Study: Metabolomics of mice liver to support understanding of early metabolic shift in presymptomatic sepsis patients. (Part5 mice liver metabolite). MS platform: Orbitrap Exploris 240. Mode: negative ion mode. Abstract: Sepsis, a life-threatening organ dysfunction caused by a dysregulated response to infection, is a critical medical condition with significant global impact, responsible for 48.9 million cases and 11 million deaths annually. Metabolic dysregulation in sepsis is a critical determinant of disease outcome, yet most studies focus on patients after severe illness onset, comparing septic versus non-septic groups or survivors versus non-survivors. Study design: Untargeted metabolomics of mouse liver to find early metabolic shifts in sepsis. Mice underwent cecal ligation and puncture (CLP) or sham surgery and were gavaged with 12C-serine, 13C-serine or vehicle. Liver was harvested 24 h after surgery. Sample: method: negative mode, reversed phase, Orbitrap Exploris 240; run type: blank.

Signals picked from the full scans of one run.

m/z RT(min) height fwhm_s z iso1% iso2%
223.901 13.44 1.5e5 16 - - -
200.859 13.52 4.2e6 3 - - -
100.934 13.52 2.4e6 7 - - -
529.803 13.52 1.2e6 3 - - -
352.853 13.52 1.1e6 3 - - -
212.911 13.52 4.2e5 3 - - -
515.823 13.52 4.2e5 3 - - -
183.856 13.52 3.8e5 3 - - -
199.851 13.52 3.6e5 5 - - -
500.784 13.52 3.4e5 5 - - -
338.874 13.52 3.1e5 3 - - -
201.867 13.52 2.5e5 5 - - -
312.836 13.52 1.6e5 5 - - -
134.895 13.52 1.5e5 3 - - -
241.914 13.52 1.5e5 3 - - -
145.923 13.52 1.4e5 5 - - -
498.785 13.52 1.4e5 3 - - -
350.858 13.52 1.3e5 4 - - -
68.996 13.59 1.1e6 9 - - -
219.951 13.59 1.3e5 7 - - -
219.951 13.67 1.3e5 20 - - -
100.934 13.69 2.9e6 3 - - -
529.802 13.69 3.7e5 3 - - -
515.823 13.69 1.6e5 3 - - -
98.939 13.69 1.6e5 3 - - -
68.996 13.74 1.1e6 13 - - -
145.931 13.78 3.6e6 117 - - -
100.934 13.78 2.9e6 3 - - -
183.856 13.78 1.3e5 3 - - -
68.996 13.87 1.1e6 23 - - -
223.902 13.90 1.5e5 28 - - -
98.939 13.94 1.4e5 3 - - -
223.902 14.03 1.4e5 9 - - -
68.996 14.29 1.3e6 5 - - -
125.873 14.30 1.6e6 20 - - -
68.996 14.38 1.4e6 6 - - -
454.135 14.41 1.6e5 15 1 32 68
412.192 14.44 8.5e5 13 1 33 -
464.164 14.44 2.3e5 14 - - -
425.170 14.44 2.1e5 13 1 36 -
460.213 14.44 2.0e5 13 - - -
402.164 14.44 1.3e5 13 1 25 38
68.996 14.46 1.4e6 27 - - -
474.193 14.48 3.6e5 13 - - -
450.184 14.48 1.5e5 13 - - -
223.901 14.48 1.4e5 27 - - -
200.859 14.49 2.1e6 3 - - -
352.853 14.49 1.2e6 3 - - -
529.803 14.49 1.2e6 3 - - -
338.874 14.49 4.0e5 3 - - -
515.823 14.49 3.8e5 3 - - -
183.856 14.49 3.2e5 3 - - -
98.939 14.49 3.2e5 3 - - -
199.851 14.49 2.7e5 4 - - -
383.190 14.49 1.8e5 10 - - -
241.914 14.49 1.4e5 7 - - -
100.934 14.56 2.2e7 3 - - -
200.859 14.56 1.2e7 3 - - -
144.923 14.56 5.7e6 3 - - -
529.803 14.56 5.0e6 3 - - -
352.854 14.56 3.1e6 3 - - -
101.934 14.56 2.5e6 3 - - -
515.823 14.56 1.6e6 3 1 15 -
115.921 14.56 1.6e6 3 - - -
183.856 14.56 1.3e6 3 - - -
98.939 14.56 9.4e5 3 - - -
132.923 14.56 8.5e5 3 - - -
338.874 14.56 8.2e5 3 - - -
116.929 14.56 7.7e5 3 - - -
201.866 14.56 6.6e5 4 - - -
145.924 14.56 6.2e5 3 - - -
212.911 14.56 5.7e5 3 - - -
102.932 14.56 5.5e5 4 - - -
99.926 14.56 5.4e5 3 - - -
229.862 14.56 4.3e5 6 - - -
134.895 14.56 4.3e5 3 - - -
158.939 14.56 4.1e5 3 - - -
184.856 14.56 2.7e5 3 - - -
142.929 14.56 2.7e5 3 - - -
262.858 14.56 2.6e5 4 - - -
202.929 14.56 2.6e5 4 - - -
130.937 14.56 2.6e5 3 - - -
525.809 14.56 2.5e5 3 1 32 -
241.914 14.56 2.4e5 3 - - -
601.766 14.56 2.2e5 3 1 19 -
235.827 14.56 2.0e5 3 - - -
83.931 14.56 2.0e5 3 - - -
219.951 14.56 1.9e5 27 - - -
597.790 14.56 1.8e5 4 - - -
498.785 14.56 1.8e5 3 - - -
136.892 14.56 1.3e5 4 - - -
147.947 14.56 1.2e5 3 - - -
223.901 14.67 1.4e5 19 - - -
125.873 14.68 1.6e6 19 - - -
68.996 14.92 1.2e6 6 - - -
